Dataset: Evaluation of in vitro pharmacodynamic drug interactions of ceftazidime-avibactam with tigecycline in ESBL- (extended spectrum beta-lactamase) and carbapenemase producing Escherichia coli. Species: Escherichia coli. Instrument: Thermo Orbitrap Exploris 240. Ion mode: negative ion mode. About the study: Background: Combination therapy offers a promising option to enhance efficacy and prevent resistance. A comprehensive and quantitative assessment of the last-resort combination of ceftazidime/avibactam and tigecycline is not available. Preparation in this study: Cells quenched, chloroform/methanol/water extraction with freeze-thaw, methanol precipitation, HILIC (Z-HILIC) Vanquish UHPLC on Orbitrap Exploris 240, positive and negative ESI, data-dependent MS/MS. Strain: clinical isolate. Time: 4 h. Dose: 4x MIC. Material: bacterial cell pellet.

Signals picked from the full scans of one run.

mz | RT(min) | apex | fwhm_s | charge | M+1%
225.0896 | 1.49 | 1.0e6 | 7 | - | -
309.1704 | 1.49 | 7.0e5 | 6 | 1 | 24
200.0940 | 1.49 | 6.5e5 | 9 | - | -
210.0787 | 1.49 | 5.7e5 | 7 | 1 | 11
212.0943 | 1.49 | 4.9e5 | 7 | - | -
239.1052 | 1.49 | 4.7e5 | 7 | - | -
183.0678 | 1.49 | 4.4e5 | 7 | - | -
223.0739 | 1.49 | 3.8e5 | 7 | - | -
138.0674 | 1.49 | 3.8e5 | 4 | - | -
199.0739 | 1.49 | 3.5e5 | 7 | - | -
202.0736 | 1.49 | 3.4e5 | 5 | - | -
216.0892 | 1.49 | 3.4e5 | 7 | - | -
264.1005 | 1.49 | 3.4e5 | 7 | - | -
278.1161 | 1.49 | 3.2e5 | 5 | - | -
251.1052 | 1.49 | 3.1e5 | 7 | - | -
162.0787 | 1.49 | 3.0e5 | 7 | - | -
224.0943 | 1.49 | 2.8e5 | 6 | - | -
243.1000 | 1.49 | 2.8e5 | 8 | - | -
305.1271 | 1.49 | 2.7e5 | 7 | - | -
255.1001 | 1.49 | 2.3e5 | 7 | - | -
253.1209 | 1.49 | 1.9e5 | 15 | - | -
293.1272 | 1.49 | 1.8e5 | 7 | - | -
106.0559 | 1.49 | 1.6e5 | 8 | - | -
282.1110 | 1.49 | 1.5e5 | 6 | - | -
292.1319 | 1.49 | 1.4e5 | 6 | - | -
268.1318 | 1.49 | 1.3e5 | 6 | - | -
307.1428 | 1.49 | 1.3e5 | 8 | - | -
344.1382 | 1.49 | 1.2e5 | 6 | - | -
296.1266 | 1.49 | 1.2e5 | 6 | - | -
281.1270 | 1.49 | 1.1e5 | 5 | - | -
270.1110 | 1.49 | 1.1e5 | 11 | - | -
397.2271 | 1.49 | 1.0e5 | 19 | - | -
715.0035 | 1.49 | 9.5e4 | 6 | - | -
256.0954 | 1.49 | 8.9e4 | 6 | - | -
180.0781 | 1.49 | 8.1e4 | 20 | - | -
229.1209 | 1.49 | 7.6e4 | 4 | - | -
311.1866 | 1.50 | 7.5e5 | 6 | 1 | 16
211.0739 | 1.50 | 6.3e5 | 7 | - | -
227.1052 | 1.50 | 4.7e5 | 9 | - | -
79.9438 | 1.50 | 3.5e5 | 3 | - | -
238.0847 | 1.50 | 2.9e5 | 6 | - | -
243.1966 | 1.50 | 1.8e5 | 6 | - | -
155.1079 | 1.50 | 1.7e5 | 4 | - | -
290.1162 | 1.50 | 1.6e5 | 12 | - | -
332.1381 | 1.50 | 1.3e5 | 6 | - | -
203.0941 | 1.50 | 1.2e5 | 13 | - | -
267.1001 | 1.50 | 1.1e5 | 11 | - | -
673.4625 | 1.50 | 1.1e5 | 9 | 2 | 98
209.0583 | 1.50 | 1.0e5 | 7 | - | -
253.1039 | 1.50 | 9.7e4 | 5 | - | -
295.1376 | 1.50 | 9.6e4 | 8 | - | -
265.1209 | 1.50 | 9.5e4 | 15 | - | -
231.1000 | 1.50 | 9.2e4 | 6 | - | -
118.0412 | 1.51 | 2.1e6 | 4 | - | -
163.0627 | 1.51 | 2.0e6 | 4 | 1 | 6
186.0787 | 1.51 | 2.0e6 | 7 | 1 | 8
120.0568 | 1.51 | 1.8e6 | 4 | - | -
132.0568 | 1.51 | 1.8e6 | 4 | - | -
121.0521 | 1.51 | 1.7e6 | 4 | - | -
124.0518 | 1.51 | 1.6e6 | 4 | - | -
68.0142 | 1.51 | 1.5e6 | 4 | - | -
116.0255 | 1.51 | 1.5e6 | 3 | - | -
159.0678 | 1.51 | 1.4e6 | 5 | - | -
65.9986 | 1.51 | 1.4e6 | 3 | - | -
90.0098 | 1.51 | 1.3e6 | 3 | - | -
147.0678 | 1.51 | 1.3e6 | 4 | - | -
82.0411 | 1.51 | 1.1e6 | 4 | - | -
122.0361 | 1.51 | 1.1e6 | 4 | - | -
104.0256 | 1.51 | 1.1e6 | 3 | - | -
249.1134 | 1.51 | 9.7e5 | 5 | 1 | 18
67.0302 | 1.51 | 9.7e5 | 3 | - | -
148.0518 | 1.51 | 9.2e5 | 4 | - | -
136.0518 | 1.51 | 8.6e5 | 4 | - | -
184.0630 | 1.51 | 8.6e5 | 7 | - | -
134.0361 | 1.51 | 8.3e5 | 4 | - | -
82.0299 | 1.51 | 8.3e5 | 3 | - | -
105.0459 | 1.51 | 8.2e5 | 5 | - | -
97.0408 | 1.51 | 8.2e5 | 3 | - | -
99.0201 | 1.51 | 7.5e5 | 3 | - | -
108.0204 | 1.51 | 6.8e5 | 3 | - | -
134.0599 | 1.51 | 6.6e5 | 3 | - | -
79.0302 | 1.51 | 6.5e5 | 3 | - | -
144.0569 | 1.51 | 6.0e5 | 4 | - | -
95.0251 | 1.51 | 5.6e5 | 4 | - | -
96.0568 | 1.51 | 5.4e5 | 5 | - | -
196.0631 | 1.51 | 5.4e5 | 7 | - | -
123.0565 | 1.51 | 5.0e5 | 4 | - | -
175.0627 | 1.51 | 5.0e5 | 8 | - | -
150.0674 | 1.51 | 4.8e5 | 5 | - | -
169.0521 | 1.51 | 4.6e5 | 8 | - | -
177.0783 | 1.51 | 4.4e5 | 7 | - | -
149.0470 | 1.51 | 4.2e5 | 6 | - | -
155.0365 | 1.51 | 4.2e5 | 7 | - | -
187.0627 | 1.51 | 4.1e5 | 8 | - | -
66.0179 | 1.51 | 4.0e5 | 3 | - | -
117.0207 | 1.51 | 3.9e5 | 3 | - | -
189.0784 | 1.51 | 3.9e5 | 7 | - | -
143.0364 | 1.51 | 3.8e5 | 4 | - | -
146.0725 | 1.51 | 3.6e5 | 4 | - | -
162.0675 | 1.51 | 3.5e5 | 8 | - | -
182.0474 | 1.51 | 3.4e5 | 7 | - | -
160.0631 | 1.51 | 3.3e5 | 9 | - | -
93.0095 | 1.51 | 3.2e5 | 7 | - | -
110.0361 | 1.51 | 3.1e5 | 9 | - | -
106.0387 | 1.51 | 3.0e5 | 12 | - | -
146.0361 | 1.51 | 2.9e5 | 5 | - | -
142.0412 | 1.51 | 2.7e5 | 7 | - | -
119.0365 | 1.51 | 2.6e5 | 7 | - | -
80.0255 | 1.51 | 2.5e5 | 8 | - | -
64.0067 | 1.51 | 2.3e5 | 7 | - | -
121.0409 | 1.51 | 2.2e5 | 8 | - | -
239.1291 | 1.51 | 2.1e5 | 8 | - | -
135.0202 | 1.51 | 2.0e5 | 13 | - | -
146.0474 | 1.51 | 2.0e5 | 7 | - | -
158.0725 | 1.51 | 2.0e5 | 9 | - | -
81.0459 | 1.51 | 1.9e5 | 7 | - | -
191.0941 | 1.51 | 1.9e5 | 11 | - | -
178.0624 | 1.51 | 1.7e5 | 9 | - | -
205.1599 | 1.51 | 1.7e5 | 29 | - | -
176.0579 | 1.51 | 1.4e5 | 5 | - | -
94.0048 | 1.51 | 1.4e5 | 14 | - | -
227.0690 | 1.51 | 1.3e5 | 8 | - | -
253.0845 | 1.51 | 1.2e5 | 9 | - | -
199.0628 | 1.51 | 1.2e5 | 9 | - | -
166.0624 | 1.51 | 1.1e5 | 16 | - | -
115.0303 | 1.51 | 1.1e5 | 4 | - | -
284.1269 | 1.51 | 1.0e5 | 9 | - | -
113.0358 | 1.51 | 8.1e4 | 9 | - | -
194.0474 | 1.51 | 8.0e4 | 7 | - | -
237.0896 | 1.52 | 6.3e5 | 6 | - | -
266.1161 | 1.52 | 4.1e5 | 7 | - | -
279.1113 | 1.52 | 2.3e5 | 9 | - | -
181.0522 | 1.52 | 2.0e5 | 7 | - | -
277.1446 | 1.52 | 1.9e5 | 6 | - | -
249.1532 | 1.52 | 1.5e5 | 6 | - | -
85.9997 | 1.52 | 1.3e5 | 21 | - | -
303.1114 | 1.52 | 1.3e5 | 6 | - | -
240.0893 | 1.52 | 1.3e5 | 4 | - | -
330.1226 | 1.52 | 1.1e5 | 6 | - | -
63.9927 | 1.52 | 9.8e4 | 11 | - | -
309.1219 | 1.52 | 8.8e4 | 5 | - | -
317.1271 | 1.52 | 8.7e4 | 6 | - | -
236.0965 | 1.53 | 4.8e5 | 6 | - | -
156.0569 | 1.53 | 2.3e5 | 9 | - | -
226.0929 | 1.53 | 1.4e5 | 6 | - | -
295.1553 | 1.53 | 1.4e5 | 6 | - | -
158.0361 | 1.53 | 1.2e5 | 13 | - | -
731.4866 | 1.53 | 1.2e5 | 3 | - | -
355.1955 | 1.53 | 1.0e5 | 9 | - | -
232.0841 | 1.53 | 9.7e4 | 10 | - | -
185.1185 | 1.54 | 3.7e5 | 7 | - | -
226.0848 | 1.54 | 2.4e5 | 7 | - | -
309.1748 | 1.54 | 2.1e5 | 4 | - | -
771.5178 | 1.54 | 2.0e5 | 7 | 1 | 68
279.1603 | 1.54 | 1.6e5 | 4 | - | -
214.1100 | 1.54 | 1.4e5 | 8 | - | -
190.0624 | 1.54 | 1.1e5 | 8 | - | -
777.5544 | 1.54 | 9.4e4 | 3 | - | -
213.0783 | 1.54 | 8.8e4 | 7 | - | -
179.0576 | 1.54 | 8.7e4 | 18 | - | -
167.0365 | 1.54 | 8.1e4 | 6 | - | -
79.9438 | 1.55 | 1.7e6 | 4 | - | -
83.0584 | 1.55 | 1.1e6 | 4 | - | -
255.1240 | 1.55 | 1.1e6 | 4 | 1 | 15
717.4709 | 1.55 | 1.0e6 | 4 | 1 | 37
761.5336 | 1.55 | 5.7e5 | 5 | 1 | 40
759.5174 | 1.55 | 5.2e5 | 5 | 1 | 46
80.0553 | 1.55 | 4.9e5 | 4 | - | -
665.4396 | 1.55 | 3.8e5 | 4 | - | -
705.4710 | 1.55 | 3.6e5 | 4 | 1 | 44
85.9491 | 1.55 | 2.5e5 | 5 | - | -
687.9796 | 1.55 | 2.2e5 | 6 | - | -
707.4864 | 1.55 | 1.9e5 | 4 | - | -
229.1811 | 1.55 | 1.6e5 | 7 | - | -
719.2210 | 1.55 | 1.1e5 | 3 | - | -
801.4891 | 1.55 | 1.1e5 | 4 | - | -
85.0044 | 1.55 | 1.1e5 | 10 | - | -
686.9727 | 1.55 | 9.3e4 | 9 | - | -
271.1189 | 1.55 | 8.5e4 | 5 | - | -
172.0630 | 1.56 | 1.9e6 | 7 | - | -
691.4551 | 1.56 | 1.5e6 | 4 | 1 | 32
252.1004 | 1.56 | 8.7e5 | 7 | - | -
173.0834 | 1.56 | 6.4e5 | 7 | - | -
185.0835 | 1.56 | 4.7e5 | 7 | - | -
214.0736 | 1.56 | 3.7e5 | 8 | - | -
188.0579 | 1.56 | 3.5e5 | 9 | - | -
98.0249 | 1.56 | 3.4e5 | 17 | - | -
173.0470 | 1.56 | 3.3e5 | 7 | - | -
170.0474 | 1.56 | 3.1e5 | 8 | - | -
160.0518 | 1.56 | 3.0e5 | 8 | - | -
845.6569 | 1.56 | 2.9e5 | 4 | 1 | 70
159.0314 | 1.56 | 2.2e5 | 13 | - | -
341.1796 | 1.56 | 2.1e5 | 2 | - | -
250.0849 | 1.56 | 2.0e5 | 7 | - | -
201.0783 | 1.56 | 1.9e5 | 7 | - | -
72.9932 | 1.56 | 1.9e5 | 18 | - | -
197.0832 | 1.56 | 1.7e5 | 10 | - | -
191.0576 | 1.56 | 1.5e5 | 9 | - | -
743.4868 | 1.56 | 1.4e5 | 4 | - | -
164.0832 | 1.56 | 1.3e5 | 10 | - | -
